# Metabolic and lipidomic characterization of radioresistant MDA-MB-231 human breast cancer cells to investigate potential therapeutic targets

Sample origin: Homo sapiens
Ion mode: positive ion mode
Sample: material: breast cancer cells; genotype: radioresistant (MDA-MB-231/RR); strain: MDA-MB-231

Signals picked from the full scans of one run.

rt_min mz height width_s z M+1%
1.41 590.3 1.7e4 2 - -
1.41 616.0 1.7e4 1 - -
1.42 732.6 3.3e4 6 - -
1.42 579.0 3.1e4 2 - -
1.42 768.7 2.9e4 2 - -
1.42 640.7 2.5e4 9 - -
1.42 579.5 2.3e4 2 - -
1.42 615.5 2.3e4 2 - -
1.42 627.5 2.2e4 4 - -
1.42 577.1 2.0e4 1 - -
1.42 780.7 1.9e4 2 - -
1.42 824.4 1.9e4 2 - -
1.42 583.2 1.9e4 5 - -
1.42 586.5 1.9e4 1 - -
1.42 822.8 1.9e4 1 - -
1.42 704.0 1.9e4 3 - -
1.42 580.6 1.9e4 5 1 60
1.42 684.4 1.7e4 2 - -
1.42 1071.1 1.7e4 4 - -
1.42 595.5 3.3e4 2 - -
1.45 612.2 3.3e4 3 - -
1.45 631.2 3.2e4 3 - -
1.45 659.0 3.1e4 2 - -
1.45 708.4 2.9e4 4 1 63
1.45 644.8 2.9e4 2 - -
1.45 484.8 2.8e4 1 - -
1.45 663.0 2.7e4 1 - -
1.45 606.7 2.7e4 1 - -
1.45 623.0 2.6e4 1 - -
1.45 632.2 2.5e4 4 - -
1.45 710.0 2.4e4 2 - -
1.45 633.9 2.4e4 5 - -
1.45 795.1 2.4e4 4 - -
1.45 646.2 2.3e4 1 - -
1.45 587.3 2.2e4 1 - -
1.45 693.8 2.1e4 3 - -
1.45 564.6 2.0e4 1 - -
1.45 623.6 2.0e4 4 - -
1.45 840.9 1.9e4 5 - -
1.45 599.5 1.9e4 4 - -
